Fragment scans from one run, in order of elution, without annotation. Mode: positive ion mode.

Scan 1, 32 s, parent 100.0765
[83.044 5]
[83.070 8]
[100.075 100]

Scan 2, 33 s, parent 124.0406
[95.085 7]
[97.029 5]
[97.065 8]
[107.069 5]
[112.038 5]
[113.962 6]
[124.039 100]

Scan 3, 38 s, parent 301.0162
[169.060 5]
[185.083 23]
[186.091 42]
[187.092 3]
[204.033 9]
[219.046 5]
[221.059 100]
[222.060 12]
[223.057 16]
[301.014 14]

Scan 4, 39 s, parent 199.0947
[91.054 4]
[93.035 4]
[93.068 5]
[95.051 4]
[97.090 4]
[98.977 4]
[99.044 14]
[109.062 3]
[110.014 6]
[119.016 4]
[132.043 5]
[135.077 5]
[137.065 5]
[139.075 5]
[139.091 4]
[147.998 4]
[152.041 5]
[152.113 4]
[153.091 7]
[154.075 3]
[154.097 4]
[156.104 4]
[157.019 4]
[158.000 4]
[162.061 5]
[181.044 4]
[181.087 5]
[183.070 4]
[183.139 3]
[189.059 5]
[193.043 3]
[199.093 100]

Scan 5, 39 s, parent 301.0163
[185.083 20]
[186.091 38]
[187.093 5]
[204.033 4]
[221.059 100]
[222.062 14]
[223.056 19]
[301.018 15]

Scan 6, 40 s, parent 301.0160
[185.081 13]
[186.090 27]
[187.095 3]
[219.048 4]
[221.059 100]
[222.062 9]
[223.056 21]
[301.014 13]

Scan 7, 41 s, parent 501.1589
[116.031 8]
[141.053 10]
[169.075 10]
[172.050 10]
[178.089 9]
[181.086 8]
[184.077 9]
[199.095 15]
[213.015 11]
[215.114 7]
[217.089 7]
[217.125 7]
[221.055 10]
[223.064 9]
[231.025 9]
[241.106 8]
[243.045 36]
[244.046 7]
[245.041 22]
[245.084 7]
[247.013 9]
[247.108 12]
[251.095 9]
[284.112 9]
[289.076 7]
[297.139 8]
[317.092 21]
[322.992 18]
[323.185 8]
[338.042 8]
[375.062 8]
[383.153 7]
[394.084 9]
[395.078 9]
[447.259 8]
[501.160 100]

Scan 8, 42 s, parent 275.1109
[95.084 6]
[101.054 7]
[119.048 11]
[121.070 6]
[123.045 6]
[125.058 7]
[128.988 9]
[135.024 6]
[137.058 7]
[139.056 7]
[144.106 7]
[146.044 7]
[155.053 6]
[169.013 5]
[182.072 6]
[183.909 6]
[187.090 6]
[190.045 6]
[195.056 6]
[200.064 8]
[209.074 9]
[211.026 6]
[211.183 6]
[216.091 6]
[227.070 10]
[230.112 6]
[231.086 6]
[242.142 6]
[255.126 6]
[256.144 7]
[257.129 6]
[258.110 9]
[259.117 34]
[260.122 6]
[265.005 7]
[275.112 100]

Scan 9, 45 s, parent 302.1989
[89.059 6]
[102.091 21]
[121.063 6]
[123.046 6]
[157.082 7]
[165.076 5]
[167.035 5]
[167.066 6]
[171.033 5]
[173.082 5]
[185.090 10]
[186.089 31]
[189.054 5]
[193.050 5]
[194.078 7]
[204.036 9]
[207.057 8]
[215.130 5]
[219.043 5]
[219.121 6]
[221.059 100]
[222.052 5]
[222.078 10]
[223.057 30]
[225.081 6]
[226.124 5]
[227.989 7]
[228.104 6]
[232.060 6]
[243.116 7]
[257.081 6]
[259.125 6]
[265.002 6]
[278.059 6]
[283.139 5]
[302.197 34]

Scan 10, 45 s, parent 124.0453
[96.042 83]
[122.020 100]

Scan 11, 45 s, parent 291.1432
[113.096 2]
[115.075 1]
[120.963 2]
[133.091 2]
[135.076 2]
[139.042 1]
[148.045 2]
[151.070 2]
[157.086 11]
[158.085 3]
[160.078 2]
[171.102 2]
[174.055 2]
[175.075 2]
[183.070 2]
[188.102 2]
[198.112 2]
[200.047 2]
[213.119 2]
[230.083 3]
[231.073 2]
[239.096 2]
[239.170 2]
[244.117 2]
[246.155 1]
[257.134 1]
[260.017 1]
[265.004 3]
[271.086 3]
[289.106 1]
[289.138 2]
[291.140 100]

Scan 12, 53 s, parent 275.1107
[97.065 2]
[99.043 2]
[121.062 2]
[125.102 3]
[130.094 3]
[137.022 2]
[138.058 3]
[143.002 2]
[145.095 2]
[148.080 2]
[155.075 2]
[166.087 3]
[171.084 3]
[174.039 3]
[179.050 3]
[179.070 3]
[185.064 3]
[192.040 2]
[204.997 2]
[205.037 2]
[208.051 2]
[210.112 2]
[217.079 5]
[223.048 3]
[228.077 2]
[255.101 2]
[256.083 2]
[259.116 7]
[266.814 3]
[268.213 2]
[273.114 2]
[273.138 2]
[275.112 100]

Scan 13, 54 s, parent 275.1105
[86.093 1]
[112.082 1]
[117.054 1]
[125.060 2]
[128.087 1]
[139.004 1]
[150.038 2]
[159.079 2]
[161.084 1]
[171.086 2]
[187.064 1]
[188.120 1]
[192.089 1]
[193.048 1]
[194.086 1]
[205.049 1]
[206.123 1]
[207.046 2]
[209.121 2]
[213.116 1]
[223.115 2]
[238.157 1]
[238.180 2]
[241.050 1]
[241.140 1]
[244.064 1]
[259.111 3]
[275.109 100]

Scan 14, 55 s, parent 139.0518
[81.067 15]
[93.068 12]
[97.061 15]
[107.026 11]
[111.079 10]
[113.037 13]
[116.968 9]
[118.044 13]
[121.064 16]
[125.094 10]
[126.044 43]
[135.048 11]
[139.053 100]

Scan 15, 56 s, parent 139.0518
[93.079 6]
[98.973 7]
[100.992 12]
[112.991 6]
[113.039 22]
[115.018 9]
[118.980 5]
[119.001 6]
[121.028 12]
[121.069 7]
[122.043 8]
[124.991 7]
[125.025 13]
[126.042 52]
[127.055 11]
[135.047 7]
[136.053 6]
[139.052 100]

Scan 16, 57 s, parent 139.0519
[93.035 7]
[104.031 4]
[113.036 5]
[114.034 3]
[121.027 7]
[122.018 6]
[122.041 7]
[124.987 4]
[126.043 22]
[127.057 3]
[135.051 13]
[139.053 100]

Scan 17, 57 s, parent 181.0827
[105.069 7]
[123.041 7]
[124.051 27]
[125.953 7]
[127.004 6]
[134.075 13]
[137.040 5]
[139.966 9]
[140.967 8]
[147.035 5]
[162.095 5]
[165.086 13]
[181.081 100]

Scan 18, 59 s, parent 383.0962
[109.021 6]
[114.103 6]
[116.979 5]
[124.119 6]
[130.048 7]
[135.045 6]
[137.060 7]
[170.121 6]
[170.998 5]
[178.069 6]
[181.081 8]
[186.009 4]
[186.049 8]
[188.077 8]
[188.101 4]
[194.046 8]
[201.096 5]
[215.059 4]
[220.077 4]
[223.092 7]
[225.112 47]
[226.120 6]
[243.127 7]
[254.118 6]
[260.072 7]
[271.089 4]
[273.119 5]
[277.111 5]
[332.040 6]
[346.101 5]
[354.093 5]
[363.123 4]
[366.134 5]
[366.173 5]
[381.172 6]
[383.096 100]

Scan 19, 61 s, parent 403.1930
[83.045 6]
[106.050 4]
[117.065 5]
[122.114 5]
[125.095 4]
[129.051 4]
[133.026 4]
[134.086 4]
[135.120 4]
[151.073 17]
[159.119 4]
[163.060 4]
[163.104 6]
[175.119 4]
[177.032 7]
[177.131 6]
[184.973 6]
[184.999 4]
[197.073 6]
[199.115 5]
[205.123 18]
[209.067 6]
[210.086 7]
[211.074 4]
[215.017 5]
[223.132 100]
[225.108 5]
[233.060 4]
[241.144 48]
[242.147 8]
[243.087 11]
[249.158 4]
[261.047 4]
[279.132 4]
[283.095 5]
[303.138 6]

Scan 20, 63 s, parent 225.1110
[85.029 6]
[101.025 8]
[107.085 4]
[109.068 6]
[113.962 5]
[121.102 4]
[123.081 7]
[136.078 12]
[143.103 6]
[147.099 8]
[151.016 4]
[154.050 6]
[160.107 5]
[169.015 9]
[170.114 8]
[179.081 7]
[180.068 7]
[181.122 13]
[182.083 12]
[185.081 6]
[185.142 6]
[191.147 7]
[195.016 8]
[201.046 4]
[206.081 6]
[206.126 7]
[207.033 6]
[207.059 11]
[207.142 7]
[208.062 9]
[208.102 5]
[209.157 8]
[225.110 100]

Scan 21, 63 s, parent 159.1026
[95.082 8]
[97.066 25]
[98.069 4]
[99.082 8]
[113.023 3]
[117.039 3]
[128.081 3]
[141.091 100]
[142.081 4]
[159.100 18]

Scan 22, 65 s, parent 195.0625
[89.058 19]
[115.037 9]
[123.041 7]
[126.044 6]
[133.086 19]
[134.063 13]
[137.095 5]
[149.110 5]
[151.041 5]
[159.011 11]
[159.050 10]
[164.085 5]
[165.048 8]
[173.067 6]
[176.073 23]
[179.076 11]
[184.093 8]
[184.953 6]
[185.058 8]
[187.069 6]
[195.065 100]

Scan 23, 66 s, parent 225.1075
[93.071 5]
[99.048 5]
[121.087 4]
[123.043 6]
[125.091 4]
[136.037 4]
[137.063 6]
[137.097 5]
[138.043 7]
[143.070 6]
[152.107 4]
[155.068 4]
[158.979 5]
[160.123 3]
[161.138 7]
[163.068 6]
[165.092 4]
[167.108 5]
[172.953 4]
[188.063 5]
[199.053 5]
[203.046 11]
[206.043 5]
[206.083 10]
[209.132 5]
[209.155 4]
[225.111 100]

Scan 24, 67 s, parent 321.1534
[107.063 7]
[137.060 7]
[139.033 9]
[153.051 6]
[153.069 6]
[160.992 9]
[191.108 8]
[195.069 6]
[215.072 9]
[216.991 7]
[231.089 5]
[239.058 11]
[247.039 5]
[268.084 5]
[272.026 7]
[273.047 8]
[276.047 7]
[277.118 6]
[280.177 5]
[285.059 8]
[288.129 6]
[292.063 9]
[303.097 6]
[303.140 76]
[321.153 100]

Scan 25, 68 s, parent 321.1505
[124.075 7]
[131.005 5]
[131.941 5]
[145.034 4]
[150.069 4]
[165.048 5]
[180.075 4]
[181.084 3]
[181.124 3]
[190.966 5]
[195.068 3]
[207.052 4]
[211.034 4]
[237.009 5]
[245.016 4]
[251.113 4]
[253.039 4]
[264.094 3]
[265.133 3]
[265.152 5]
[267.161 5]
[269.121 5]
[279.078 5]
[280.177 6]
[281.045 3]
[288.056 4]
[291.095 3]
[303.088 4]
[303.139 56]
[303.270 4]
[304.144 8]
[304.361 4]
[315.143 3]
[319.099 9]
[319.142 8]
[321.149 100]

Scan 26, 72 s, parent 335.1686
[85.102 5]
[142.977 5]
[143.087 4]
[148.039 7]
[151.039 7]
[175.114 5]
[178.116 5]
[179.041 4]
[189.041 5]
[197.064 4]
[203.065 5]
[215.064 6]
[229.218 5]
[244.175 5]
[247.017 5]
[247.058 6]
[256.980 4]
[260.038 4]
[273.145 7]
[276.079 4]
[281.086 7]
[285.028 5]
[293.152 11]
[299.155 5]
[301.106 6]
[301.160 5]
[303.105 5]
[317.060 4]
[317.127 4]
[317.172 5]
[333.157 5]
[335.166 100]

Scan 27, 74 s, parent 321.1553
[101.061 6]
[113.058 7]
[127.040 6]
[168.043 4]
[169.049 8]
[170.061 6]
[177.094 6]
[185.084 8]
[188.074 6]
[203.065 5]
[216.050 7]
[220.060 5]
[230.081 6]
[233.095 6]
[235.042 5]
[241.104 5]
[253.113 10]
[269.173 8]
[272.093 7]
[279.080 6]
[280.148 6]
[285.132 9]
[303.067 7]
[303.143 100]
[304.083 8]
[304.154 11]
[311.078 4]
[319.138 27]
[321.156 79]

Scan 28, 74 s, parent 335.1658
[137.065 4]
[142.090 7]
[151.091 3]
[168.927 4]
[173.055 5]
[173.123 6]
[184.073 3]
[184.123 5]
[185.079 4]
[198.971 4]
[209.066 4]
[221.077 5]
[223.100 4]
[230.133 3]
[235.041 5]
[240.177 4]
[250.050 3]
[259.115 3]
[267.087 3]
[276.060 4]
[282.001 3]
[289.031 4]
[293.080 6]
[315.089 4]
[319.295 3]
[333.160 11]
[335.168 100]

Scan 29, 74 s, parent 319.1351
[87.043 7]
[133.983 8]
[151.110 8]
[159.086 6]
[168.044 7]
[183.098 4]
[189.044 5]
[205.028 7]
[213.044 5]
[223.055 8]
[233.009 5]
[247.082 10]
[262.993 4]
[263.049 5]
[265.151 7]
[274.041 5]
[275.040 6]
[286.083 6]
[303.143 41]
[317.205 5]
[319.134 100]

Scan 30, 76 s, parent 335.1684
[124.039 2]
[133.099 4]
[137.021 4]
[139.039 3]
[143.125 4]
[154.083 4]
[156.141 3]
[157.008 3]
[167.080 3]
[171.075 3]
[171.095 3]
[175.023 3]
[179.069 4]
[191.001 2]
[193.082 2]
[195.009 3]
[195.083 3]
[207.030 7]
[215.084 3]
[223.099 3]
[225.025 2]
[241.120 3]
[244.132 4]
[253.073 2]
[257.076 6]
[261.077 3]
[264.081 2]
[264.132 3]
[279.073 3]
[289.089 3]
[299.115 2]
[315.176 3]
[316.178 4]
[317.123 5]
[333.152 6]
[335.167 100]

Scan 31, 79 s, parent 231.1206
[85.029 4]
[107.082 5]
[118.050 7]
[137.061 9]
[146.008 4]
[149.085 7]
[177.014 9]
[182.072 11]
[183.100 6]
[188.037 7]
[195.079 7]
[231.119 100]

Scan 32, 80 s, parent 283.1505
[89.061 8]
[156.009 10]
[156.034 7]
[157.959 8]
[172.053 7]
[173.055 5]
[174.975 7]
[175.111 6]
[178.047 5]
[180.036 5]
[186.980 7]
[196.077 7]
[197.050 5]
[202.068 7]
[205.092 6]
[207.144 6]
[223.098 14]
[225.074 9]
[257.061 5]
[257.078 6]
[265.073 6]
[266.111 5]
[266.143 7]
[283.151 100]

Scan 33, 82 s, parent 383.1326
[88.038 7]
[129.053 4]
[161.090 5]
[165.076 5]
[175.101 6]
[183.079 8]
[183.100 7]
[189.056 5]
[194.044 6]
[194.114 5]
[196.998 7]
[201.103 5]
[221.051 7]
[221.074 4]
[223.096 39]
[224.090 14]
[224.985 7]
[226.110 4]
[229.009 4]
[234.175 6]
[239.089 7]
[242.030 6]
[243.223 4]
[272.082 6]
[281.060 7]
[286.112 5]
[290.047 6]
[297.028 6]
[299.093 5]
[313.028 4]
[341.102 5]
[351.163 5]
[361.074 4]
[364.126 7]
[381.189 7]
[383.129 100]

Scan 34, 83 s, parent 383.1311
[151.073 4]
[159.040 3]
[162.075 2]
[168.067 3]
[183.105 7]
[184.069 3]
[184.105 3]
[189.056 6]
[189.080 2]
[201.006 3]
[205.052 3]
[220.076 4]
[221.077 6]
[223.094 10]
[225.069 2]
[225.110 7]
[227.095 7]
[231.068 5]
[235.085 4]
[236.061 2]
[259.061 3]
[261.067 2]
[289.993 4]
[292.084 2]
[293.128 4]
[294.974 3]
[295.226 2]
[305.060 3]
[305.108 3]
[311.080 2]
[336.065 3]
[341.089 3]
[360.131 3]
[381.147 3]
[381.211 3]
[383.134 100]

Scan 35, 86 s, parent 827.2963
[163.061 6]
[180.090 6]
[181.084 4]
[221.080 6]
[223.102 6]
[270.980 6]
[274.153 8]
[279.112 6]
[325.096 5]
[326.995 5]
[346.049 4]
[356.990 5]
[379.072 7]
[383.131 100]
[384.143 14]
[415.156 6]
[424.945 5]
[449.079 6]
[459.043 6]
[467.158 51]
[510.047 7]
[511.082 5]
[513.618 7]
[518.117 6]
[541.124 6]
[551.995 7]
[557.071 5]
[584.099 6]
[598.967 5]
[603.202 5]
[607.189 5]
[613.044 5]
[629.226 5]
[739.214 5]
[746.196 5]
[824.162 5]

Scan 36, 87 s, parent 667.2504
[168.064 10]
[198.988 7]
[216.012 8]
[223.092 9]
[264.069 5]
[269.089 5]
[270.045 5]
[309.143 11]
[311.113 6]
[313.094 10]
[332.108 9]
[340.043 20]
[369.971 13]
[371.072 5]
[372.092 7]
[382.296 11]
[383.127 12]
[387.159 5]
[392.033 6]
[413.970 5]
[417.044 7]
[440.946 5]
[442.055 7]
[445.161 6]
[448.171 7]
[459.031 5]
[465.168 7]
[467.151 100]
[468.156 12]
[499.105 8]
[552.128 6]
[577.117 5]
[586.143 9]
[589.690 10]
[622.018 16]
[622.266 6]

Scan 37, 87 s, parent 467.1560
[127.005 5]
[145.048 7]
[146.065 5]
[180.040 6]
[187.083 5]
[205.096 5]
[223.095 14]
[224.078 6]
[225.113 6]
[227.095 7]
[240.164 5]
[257.074 7]
[267.087 6]
[267.122 29]
[267.156 14]
[268.124 9]
[269.102 11]
[271.168 6]
[273.005 6]
[273.106 5]
[284.081 7]
[291.038 6]
[305.092 7]
[317.191 6]
[320.041 5]
[342.679 5]
[346.378 6]
[359.124 6]
[359.171 6]
[362.671 6]
[413.272 7]
[430.194 7]
[439.166 6]
[465.156 8]
[465.195 8]
[467.153 100]

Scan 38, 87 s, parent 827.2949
[185.993 7]
[186.064 7]
[192.910 12]
[199.101 11]
[221.091 9]
[235.094 6]
[236.064 8]
[304.071 6]
[304.094 6]
[305.048 9]
[339.083 6]
[371.031 8]
[379.178 7]
[383.131 100]
[384.139 20]
[384.430 8]
[417.115 6]
[420.384 7]
[438.178 7]
[453.097 7]
[467.153 48]
[468.136 11]
[491.049 10]
[512.978 6]
[521.986 11]
[523.106 9]
[530.099 7]
[540.948 7]
[563.129 9]
[582.174 9]
[585.600 8]
[604.009 11]
[616.173 8]
[713.088 6]
[730.206 9]
[740.664 7]

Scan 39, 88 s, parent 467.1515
[140.036 5]
[175.075 7]
[199.066 9]
[211.050 8]
[213.097 5]
[224.107 5]
[225.110 7]
[231.069 5]
[233.110 7]
[235.097 5]
[243.121 6]
[249.028 5]
[249.140 5]
[260.064 5]
[261.072 7]
[265.134 5]
[266.084 5]
[267.126 19]
[267.154 11]
[268.113 5]
[268.161 5]
[269.098 6]
[275.045 5]
[280.934 5]
[296.077 5]
[303.089 6]
[309.137 5]
[315.067 5]
[352.194 5]
[379.960 5]
[381.103 5]
[413.992 6]
[432.102 5]
[452.157 5]
[465.210 5]
[467.155 100]

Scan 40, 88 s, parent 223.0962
[84.956 2]
[119.084 2]
[124.036 2]
[136.102 2]
[137.060 2]
[147.069 2]
[149.088 2]
[155.977 2]
[156.084 2]
[161.051 2]
[161.107 2]
[162.120 4]
[162.141 3]
[167.103 2]
[174.057 3]
[177.090 2]
[183.102 2]
[204.139 2]
[207.097 2]
[223.093 100]
